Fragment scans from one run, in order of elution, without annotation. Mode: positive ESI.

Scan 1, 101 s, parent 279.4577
Peak m/z: 120.1633 122.1153 125.0475 137.9821 147.0530 148.1006 149.0354 150.0036 153.0450 160.9981 175.1002 180.0594 182.0266 198.2405 202.1060 204.9854 211.1463 215.0094 218.9646 219.9575 230.0764 233.9675 238.0951 245.0532 245.9280 248.1161 248.9460 252.1636 254.8031 257.2414 260.0771 260.9976 261.2633 261.9857 262.2560 263.1472
rel. int.: 5 3 3 3 3 4 8 2 11 3 4 100 16 3 3 6 3 4 13 6 4 6 4 3 5 7 3 7 3 3 4 7 5 8 3 11

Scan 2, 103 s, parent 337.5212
Peak m/z: 115.0085 143.0046 144.0666 189.0349 189.9628 203.0957 205.0869 206.1261 207.2388 220.9731 221.1071 222.0455 231.0754 232.1631 239.8946 249.0517 250.1002 260.0355 267.0395 268.0457 279.9720 280.9447 292.0086 293.0217 294.9611 303.0646 303.3094 313.9387 317.9362 318.0837 319.0966 320.0183 320.2138 320.9870 321.2838 325.7092
rel. int.: 9 24 6 61 8 2 100 14 3 8 2 7 21 2 3 32 6 2 70 9 4 3 3 3 3 4 5 3 4 2 6 3 2 4 4 2

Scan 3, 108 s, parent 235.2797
Peak m/z: 109.0740 121.0951 135.0668 147.1467 149.1704 157.9608 160.0963 161.2083 163.1308 164.9759 170.9593 172.0212 173.0397 175.1539 175.9957 176.9272 187.8065 188.0250 189.1207 189.9467 191.0647 192.9207 193.9676 194.8968 199.2089 200.1469 203.8258 207.0838 208.0686 209.0211 215.8349 216.1803 217.0534 218.0568 219.1776 220.0243
rel. int.: 14 16 11 10 6 27 11 4 9 40 9 7 14 49 19 6 6 12 73 40 100 12 12 12 20 9 8 82 11 5 12 15 95 29 6 69

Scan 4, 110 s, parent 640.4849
Peak m/z: 186.1767 196.1224 197.1852 214.1303 215.1648 312.0535 314.0518 327.0608 359.0391 360.9279 427.2213 428.2516 444.3719 444.8948 445.0796 445.9598 513.0417 527.2692 528.2335 548.9650 565.1224 571.3347 578.1714 593.6746 603.0786 603.9374 606.2778 612.2227 612.4858 612.9824 615.3116 620.8837 622.0803 622.4561 622.8230 631.3944
rel. int.: 6 100 9 40 5 5 4 4 3 3 47 8 4 3 5 3 3 39 17 5 4 3 8 3 5 4 4 16 4 5 8 7 5 5 3 4

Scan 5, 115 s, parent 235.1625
Peak m/z: 106.0218 109.1467 119.1065 121.0907 131.0529 135.1395 136.1743 149.1317 152.0579 160.1122 162.0190 163.1290 165.0013 170.9848 172.9910 173.1404 175.1186 176.0336 177.0145 179.0166 189.0539 189.9504 191.0623 192.1805 193.0387 194.0477 199.1517 206.0219 207.0595 208.2387 208.9916 210.8996 217.0648 218.0354 220.0423 221.0766
rel. int.: 7 8 8 8 6 8 5 5 11 8 6 22 42 7 14 7 25 7 18 9 20 29 84 10 19 5 12 7 100 4 11 7 52 21 39 8

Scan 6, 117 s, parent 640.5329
Peak m/z: 186.1103 196.1091 197.1349 214.0711 215.0965 359.0522 385.1683 414.1370 426.9280 427.2467 446.1774 496.3604 512.3347 527.2280 528.2141 548.2700 560.9614 576.1852 577.0772 578.0293 594.7206 599.8032 603.0574 604.0868 611.9220 612.2858 613.2245 617.9510 618.4304 620.9479 621.1862 622.0358 622.2244 622.8430 624.0939 630.7736
rel. int.: 3 100 15 49 8 4 3 6 4 27 4 6 5 34 11 4 3 6 4 6 3 3 6 3 4 13 4 4 3 5 5 4 3 4 4 3

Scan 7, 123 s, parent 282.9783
Peak m/z: 133.0871 134.1485 136.0843 137.1548 139.0499 142.0567 149.1460 151.1176 153.1526 163.1168 176.1844 177.1045 178.0742 180.0297 181.0258 190.9805 195.1094 196.0390 204.1304 205.0591 206.0150 206.9482 220.0910 221.0911 223.0966 231.0248 235.1097 237.0493 239.0363 245.1177 247.2655 248.3068 263.1841 265.2065 265.9166 266.2811
rel. int.: 100 11 4 6 5 6 9 8 5 4 5 69 4 11 35 6 13 4 4 43 5 4 9 8 5 12 6 5 7 9 40 8 20 43 5 5

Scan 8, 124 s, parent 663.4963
Peak m/z: 334.1331 336.1555 354.1987 495.1552 495.2899 496.2374 549.2365 550.2906 551.2490 551.5834 551.9279 552.2624 553.3910 586.2112 607.3071 607.7678 608.2713 609.2982 632.7095 638.1422 645.6276 646.0844
rel. int.: 2 7 2 16 4 4 10 8 65 4 4 18 2 2 100 4 45 6 2 2 3 6

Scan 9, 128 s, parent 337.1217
Peak m/z: 115.0346 143.0550 144.0282 152.1156 159.9905 189.0390 190.0431 193.0386 203.0422 205.0813 206.0774 221.0569 222.0110 222.9914 231.0527 232.0703 235.2103 249.0295 250.1071 266.1847 267.0283 268.0629 280.1044 291.1820 294.1795 296.0386 301.0320 302.0712 317.9748 319.3022 320.1022 321.3186 321.9279
rel. int.: 6 29 6 2 4 84 15 3 6 100 15 12 5 2 28 7 3 32 9 3 66 9 2 2 5 3 3 2 2 4 5 4 2

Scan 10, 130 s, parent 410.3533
Peak m/z: 123.1651 134.1202 135.1085 144.0754 157.0745 162.0484 163.0680 190.0450 191.0871 211.0497 283.1454 284.1395 285.2134 288.1183 289.0909 298.2084 312.0082 320.9452 332.9387 334.0472 336.1177 346.0714 365.0659 385.0850 388.2698 388.8530 392.1684 394.2575 395.9469
rel. int.: 3 3 2 3 5 30 4 70 6 2 100 21 6 4 24 5 2 4 3 4 6 2 4 3 4 2 4 4 3

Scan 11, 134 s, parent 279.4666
Peak m/z: 106.1071 123.1328 148.0012 149.1246 150.1249 151.0821 153.0041 176.1412 176.9065 180.0357 182.0619 187.9463 189.8286 200.9315 202.9594 204.0176 204.8390 205.1237 219.0618 220.0130 222.0949 225.2244 230.0393 231.1050 243.0589 248.1798 248.9951 249.1656 252.1250 259.9527 260.9103 261.1335 262.1553 263.0414 263.2578 277.9594
rel. int.: 5 4 6 3 4 4 11 4 3 100 7 6 3 8 3 4 3 10 15 5 4 3 3 5 5 3 6 3 6 4 5 11 11 9 5 3

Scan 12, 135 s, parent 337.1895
Peak m/z: 115.1305 143.0551 177.1767 179.0644 180.0220 181.1670 189.0054 190.0424 203.1306 205.1046 206.1036 221.1017 222.0677 231.0828 232.0516 240.1728 249.0417 249.9292 266.0528 267.0172 268.0040 291.0210 303.3789 319.1884 320.9180 321.3348 333.7906
rel. int.: 12 17 3 2 3 3 71 12 5 100 15 11 3 19 4 2 44 5 2 75 11 2 3 5 3 4 2

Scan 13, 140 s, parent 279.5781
Peak m/z: 121.0102 123.0490 138.0658 148.0684 149.9989 153.0065 168.0273 169.1289 170.0759 176.9904 177.9633 180.0548 181.0799 182.1587 184.0269 186.9458 188.0636 200.8669 201.0477 205.1082 215.1783 218.1003 219.0070 220.0135 232.9469 242.8986 244.1306 245.1608 248.0612 249.0378 251.9668 252.1319 261.0840 262.2193 263.1139 276.2720
rel. int.: 3 2 4 5 4 17 5 2 5 3 5 100 4 6 3 2 2 4 7 9 3 3 14 3 3 2 2 8 7 29 6 3 9 6 5 3

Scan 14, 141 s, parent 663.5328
Peak m/z: 336.1837 449.3226 495.2032 496.2758 549.2975 550.2411 551.2434 551.6793 552.2520 553.2645 584.7728 587.1404 599.0850 599.9806 606.4537 607.2797 607.8973 608.2838 609.2689 616.1083 625.9256 630.0399 639.0151 640.7548 644.8896 646.2379 647.3030 653.4642 657.4103
rel. int.: 5 4 17 4 13 4 55 3 26 5 2 3 3 4 2 100 4 41 3 2 3 2 3 2 2 3 7 3 3

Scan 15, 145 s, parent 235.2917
Peak m/z: 111.1468 119.1089 121.0684 133.1315 137.0842 157.0608 157.9593 158.9885 159.1550 163.1857 164.9539 165.0894 175.1358 176.0692 179.1469 186.9906 187.8390 189.1300 189.9576 191.1049 192.1508 193.1320 193.9577 199.1118 200.1806 204.9283 207.0361 208.0831 209.1995 211.8005 217.0423 217.9844 218.9282 220.0682 220.9844 228.1468
rel. int.: 10 8 9 15 8 8 17 18 8 14 12 8 67 24 8 9 9 39 57 83 8 24 9 31 10 11 100 15 15 8 44 9 8 55 9 8

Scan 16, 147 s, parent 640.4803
Peak m/z: 186.1354 196.1248 197.1147 214.1084 215.1089 281.0646 310.1629 314.0225 359.1687 421.1220 427.2268 428.0742 428.2995 453.9089 527.2620 528.2083 562.9291 576.8834 577.8724 578.9449 592.9493 594.8708 601.2723 603.0291 603.9959 604.9716 606.7616 610.8197 612.2721 613.3347 618.5859 621.0089 623.0392 623.2877 626.3409 631.5491
rel. int.: 7 100 12 37 7 4 5 3 5 3 17 3 3 4 39 5 3 5 4 4 5 6 3 4 3 7 4 3 6 6 4 9 4 3 4 5

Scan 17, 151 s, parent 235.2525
Peak m/z: 130.9960 135.1802 135.9125 149.0351 151.0679 153.0125 157.1435 157.8029 158.8983 159.1882 163.0968 163.8967 165.0007 166.0217 173.0138 175.0453 175.9751 177.0622 188.0842 188.9881 189.1303 189.9307 191.0968 193.0671 193.9298 199.0134 203.1283 203.8709 204.2237 207.0907 213.7722 216.0782 217.1196 218.0734 220.0818 221.0708
rel. int.: 17 5 7 6 13 11 9 10 10 10 10 5 12 6 16 26 8 13 11 40 7 57 42 34 7 12 17 10 9 100 6 6 68 9 37 25

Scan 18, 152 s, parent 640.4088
Peak m/z: 186.1092 196.1043 197.0767 214.1321 215.0574 281.0520 310.0494 314.0847 366.1160 382.2525 415.2405 427.2296 428.2231 445.2140 449.4600 469.9786 527.2102 528.2836 545.2616 576.8667 577.9293 578.9506 592.4166 594.8134 595.7792 602.9827 604.0042 612.3022 613.2822 616.3707 617.9940 620.9182 621.2762 623.1877 630.8604 640.4079
rel. int.: 5 100 6 50 9 8 4 7 3 3 4 22 7 8 3 4 18 6 5 3 3 4 5 6 9 5 4 10 7 4 6 8 3 4 4 13

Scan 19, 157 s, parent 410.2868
Peak m/z: 134.1022 157.1069 162.0594 163.1003 170.0217 190.0712 190.9613 208.0442 268.0815 276.9908 279.0258 282.0219 283.1233 284.1783 288.1011 288.8391 289.0994 290.1038 315.1950 320.1468 334.9744 336.2495 338.0880 346.0045 348.1516 351.2584 370.3654 376.9738 378.9969 383.1785 385.9609 387.1569 388.2896 391.0768 393.0391 393.4568
rel. int.: 8 3 26 4 2 55 4 3 2 3 4 3 100 21 3 16 22 5 3 2 2 3 3 3 2 4 4 3 2 3 3 6 3 5 6 2

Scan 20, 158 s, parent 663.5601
Peak m/z: 336.0941 337.0743 434.9723 449.2600 450.2087 477.8580 495.2234 496.1838 549.2574 550.1592 551.2460 552.2353 553.3617 563.8876 598.9121 601.0933 607.2784 607.7047 608.2765 609.2291 622.0880 625.9667 631.3034 644.7790 645.8206
rel. int.: 7 3 2 4 2 2 8 4 11 3 62 24 4 3 3 3 100 4 33 4 2 2 3 3 2

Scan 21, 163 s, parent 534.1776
Peak m/z: 198.9996 236.1014 317.2029 318.0109 319.0099 335.9824 336.8989 337.6503 337.9717 338.3836 338.7243 339.0164 339.9766 340.9848 346.9062 358.9918 359.9874 366.3094 366.9051 367.2026 393.9483 461.7730 470.1649 471.0714 472.9445 485.9342 486.4015 486.9847 487.8930 488.0868 488.9908 496.9644 514.9133 515.6974 516.0781 524.8446
rel. int.: 6 7 8 49 22 8 10 18 8 20 9 6 13 14 6 8 9 7 17 11 9 10 45 20 8 9 9 88 16 19 100 8 11 5 6 7

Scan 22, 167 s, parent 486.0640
Peak m/z: 187.9193 199.9077 201.9390 213.9463 243.9104 269.9994 285.9642 296.0158 299.9147 329.9980 338.9140 343.4031 343.9807 344.9760 354.0583 355.1082 355.9717 356.9931 454.0763 467.9600
rel. int.: 3 2 3 8 3 7 6 2 9 3 3 4 25 6 3 3 100 21 4 2

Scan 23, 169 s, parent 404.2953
Peak m/z: 152.0219 260.9706 262.0146 263.0198 273.9940 275.0087 276.0642 316.0653 317.1511 317.9979 371.0501 385.0715 386.0371 387.0146 388.0036
rel. int.: 2 2 100 16 57 27 3 5 2 3 3 4 36 9 3

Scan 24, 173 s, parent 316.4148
Peak m/z: 102.1394 102.9905 115.0236 123.1057 126.0428 184.1455 185.1667 199.0958 204.9837 213.9298 217.0621 218.9381 223.0497 227.0175 231.9243 232.8081 233.1454 236.1731 237.1486 239.9599 240.9765 255.2342 255.9865 256.9592 269.9970 270.9193 272.0461 281.0544 288.1172 288.9885 296.1798 297.0696 297.9263 298.9857 299.1777 300.9770
rel. int.: 100 6 6 34 3 15 3 3 3 20 6 3 5 4 19 30 3 3 3 5 4 3 3 3 19 10 3 3 3 3 3 6 12 13 3 7

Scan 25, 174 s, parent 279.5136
Peak m/z: 108.9753 120.0542 133.0227 147.9874 151.1155 152.9977 157.0229 161.1175 172.8995 177.9596 180.0263 182.0879 184.0460 191.0735 201.0139 205.1163 205.9407 218.1081 218.9880 219.9843 223.0841 230.2681 230.9920 235.1033 237.8652 243.1083 245.0292 246.9010 249.1535 251.0287 252.0437 259.9411 261.0355 261.8935 262.1148 263.0958
rel. int.: 5 4 2 3 4 6 3 3 3 2 100 17 4 4 9 12 3 2 29 17 3 3 4 3 2 5 4 3 6 3 4 6 12 5 3 9

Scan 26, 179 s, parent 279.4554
Peak m/z: 136.0771 149.0573 150.0352 151.0679 153.0584 154.0538 159.0390 167.0217 178.0389 180.0208 182.0654 194.0069 201.0480 205.0805 206.0848 215.0920 218.9726 220.0033 228.1471 232.1221 234.9511 238.1166 243.0834 243.7719 245.1782 249.0915 250.8343 251.0911 260.1278 260.9673 261.1147 262.0426 263.1138 263.2837 263.8178 264.0598
rel. int.: 3 7 3 5 12 9 5 7 5 100 17 3 6 12 3 6 23 8 3 3 3 3 7 5 7 16 4 3 7 12 10 12 5 3 5 4

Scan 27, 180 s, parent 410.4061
Peak m/z: 134.1309 157.1253 162.0650 163.1355 190.0567 191.0987 279.9653 283.1569 284.1602 285.1450 288.1035 288.8803 289.1361 290.0947 308.0994 309.9403 311.7433 321.0239 336.0626 337.1708 339.0642 347.0834 348.0703 363.9642 365.0391 367.9651 374.0508 381.9719 383.0597 384.0194 387.7139 388.0702 390.7477 391.9891 393.1394 394.0783
rel. int.: 9 4 26 11 51 6 3 100 26 4 3 18 13 6 3 3 4 4 3 3 3 4 3 3 4 3 3 15 16 3 4 3 5 4 3 5

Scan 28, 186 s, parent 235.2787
Peak m/z: 121.1336 130.9952 133.1596 135.0692 135.9840 145.1467 157.9705 158.9673 159.1610 159.9907 161.8658 163.1531 165.1351 166.0485 171.1339 173.0842 174.0727 174.8349 175.1406 175.8996 176.2212 179.0657 188.1388 189.0655 189.2113 189.8871 191.0804 192.0902 193.0052 194.0062 199.1173 207.0095 213.8657 217.1144 218.0409 220.0277
rel. int.: 25 12 18 9 15 7 19 6 6 14 6 20 17 7 7 16 7 8 25 9 15 19 16 29 10 45 100 11 6 17 18 93 11 86 18 25

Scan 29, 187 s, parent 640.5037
Peak m/z: 186.1873 196.1173 197.1225 214.0655 214.9813 314.1490 360.1469 427.2408 428.1990 459.8464 514.8036 526.9591 527.2396 527.7509 528.1927 540.8970 576.7397 577.0635 577.8344 578.0975 578.9758 586.0428 593.8817 594.7169 595.9169 602.8821 605.0032 605.6506 612.1760 620.9805 621.7386 622.0831 622.7630 623.0009 624.1205 630.8035
rel. int.: 4 100 15 31 5 11 4 34 14 4 4 9 43 5 14 6 5 4 5 5 5 5 6 6 5 7 7 5 12 19 5 9 7 5 5 4

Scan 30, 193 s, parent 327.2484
Peak m/z: 133.0775 134.0758 177.0698 178.0620 221.0654 239.1184 283.1109 309.0861
rel. int.: 100 8 33 4 10 13 15 4

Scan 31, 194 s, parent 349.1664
Peak m/z: 157.1067 164.0533 181.1158 235.9287 238.9488 246.0844 256.0137 258.0908 268.9626 275.9595 280.9691 283.0492 284.9142 287.0340 287.9115 289.9658 301.0690 302.9904 303.8224 305.2030 306.9526 308.2426 309.2105 310.8656 311.9591 318.0922 319.1508 321.9499 324.9902 329.1955 330.1108 331.0638 332.0876 345.2424 346.0268 346.9940
rel. int.: 18 17 19 24 24 16 16 13 13 19 23 23 57 19 21 18 17 21 57 37 62 15 14 23 21 20 37 31 37 49 100 38 42 14 18 50

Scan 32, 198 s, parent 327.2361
Peak m/z: 133.0924 134.0377 135.0844 143.1157 146.9620 151.1652 161.0842 167.0068 169.9980 177.0582 177.9841 178.1336 188.1781 192.1144 195.0662 221.0699 227.1156 236.0224 239.0570 250.8978 254.0769 254.9607 271.1724 279.9280 282.0134 282.7406 283.0803 284.0686 284.9925 292.0216 297.8969 306.8656 307.2132 308.0697 309.1131 310.1107
rel. int.: 100 4 4 2 2 3 3 3 4 34 5 4 3 2 20 20 2 4 11 3 3 2 5 5 5 2 21 5 4 3 5 4 3 4 17 7

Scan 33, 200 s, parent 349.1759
Peak m/z: 151.1156 196.1082 205.9557 232.9394 237.0613 250.8972 252.8257 254.9918 272.0529 281.2113 284.9265 289.9747 293.6891 293.8376 296.9905 301.9659 302.8967 307.0063 310.1812 313.0532 322.0449 322.9387 324.8378 325.8700 328.7095 329.0769 329.9935 330.6908 331.2076 331.7858 332.1597 339.9595 345.8365 345.9943 347.0724 347.2767
rel. int.: 18 12 15 19 16 15 20 15 13 12 16 13 24 18 15 31 15 53 16 13 62 19 18 16 14 24 50 24 100 32 46 12 31 16 24 25

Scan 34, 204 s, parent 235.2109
Peak m/z: 114.0390 122.9593 134.9909 158.0712 159.1409 160.0787 161.8660 163.0873 164.1483 170.8385 174.9030 175.1735 176.0781 189.0910 189.9295 191.0864 191.9860 193.1418 194.0482 198.0844 199.1599 203.9283 205.0526 207.0801 209.1166 216.0885 217.0599 217.2341 218.9922 220.1007 232.0845
rel. int.: 11 5 6 21 18 13 5 13 6 8 23 28 22 23 49 85 20 44 14 4 27 7 4 100 8 31 70 18 15 46 5

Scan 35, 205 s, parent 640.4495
Peak m/z: 196.1084 197.0894 214.1366 215.1355 314.2084 422.8917 424.0630 425.0534 427.1933 428.1443 508.9746 511.8909 527.2493 528.0280 531.9073 541.8624 543.0009 551.1100 565.1033 574.9453 576.9257 577.9908 579.0135 592.3229 593.7894 594.8755 602.8087 603.2292 604.0540 610.9875 612.2840 613.3708 620.9611 621.9640 622.8975 629.4218
rel. int.: 100 5 45 7 6 10 15 21 24 9 5 5 31 6 8 6 5 5 5 7 20 21 10 6 5 5 7 9 8 6 25 7 8 17 16 7

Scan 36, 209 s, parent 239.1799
Peak m/z: 102.1153 108.9902 117.8965 118.0857 118.9567 122.0620 126.0530 131.0534 133.1411 147.0215 149.9590 151.0212 163.0526 165.0850 177.1425 178.0839 184.0225 194.9269 201.2443 206.0587 219.0236 219.9733 220.2141 221.1180 237.1155
rel. int.: 16 14 15 22 68 73 80 15 9 6 29 25 32 15 6 25 13 19 18 11 52 30 40 100 26

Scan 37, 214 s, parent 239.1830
Peak m/z: 108.9581 115.0625 118.0165 120.1149 122.1338 133.1037 135.0214 137.0219 149.0230 151.0535 151.9327 160.1782 161.0530 164.2092 165.0531 177.0059 179.0864 181.0436 193.0769 194.9909 196.0844 201.1554 203.0038 206.0073 206.9669 207.1006 211.0901 214.9905 215.8971 219.1631 220.1913 221.1187 223.0637 223.9282
rel. int.: 11 27 10 12 49 30 13 14 25 9 12 9 9 9 11 11 11 16 31 16 11 43 11 26 15 12 19 15 46 73 22 100 9 10

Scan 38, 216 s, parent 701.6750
Peak m/z: 341.1778 371.1029 433.0536 457.8993 474.0269 483.9711 485.0169 485.9949 489.9747 514.9290 539.4012 560.3359 579.8994 583.3969 598.8826 604.9578 606.9166 612.9285 625.1470 637.7625 638.0671 638.8365 655.3327 656.9277 660.7094 661.8307 663.5223 664.4592 677.0261 677.7167 678.7969 681.9885 682.9066 684.1034 684.8600 693.1795
rel. int.: 11 11 10 11 15 14 20 100 11 12 17 10 11 14 24 13 11 10 11 19 18 27 17 19 14 11 24 15 14 14 17 27 24 21 15 14

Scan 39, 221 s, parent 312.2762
Peak m/z: 117.0833 145.0854 145.9876 175.0506 176.0417 177.0361 178.0373 188.0586 189.0534 206.0712
rel. int.: 4 60 4 3 3 100 10 62 7 2

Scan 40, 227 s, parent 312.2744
Peak m/z: 117.0535 123.0969 135.1157 145.0520 151.0652 157.0716 167.0078 172.2016 176.0925 177.0150 178.0247 187.0548 187.9766 188.1182 191.1345 199.0068 203.0728 205.9911 214.9872 215.9598 225.0802 232.0622 236.9850 238.8513 253.0265 257.2421 265.8657 268.0145 275.2341 279.0549 283.1718 285.7147 293.1879 294.0800 295.0684 296.0709
rel. int.: 4 4 4 88 3 3 5 9 3 100 8 7 56 10 3 4 3 4 4 4 3 8 4 4 6 4 3 3 5 9 4 3 21 7 20 4

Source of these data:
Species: Fungi
Mass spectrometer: amaZon X
Preparation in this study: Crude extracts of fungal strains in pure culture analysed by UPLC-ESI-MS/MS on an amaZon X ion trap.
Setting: root endosphere isolate
Material: crude extract of pure fungal culture
Method: UPLC-ESI-MS/MS, amaZon X
Project: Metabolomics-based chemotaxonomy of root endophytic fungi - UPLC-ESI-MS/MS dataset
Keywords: Endophytes, Fungi
MassIVE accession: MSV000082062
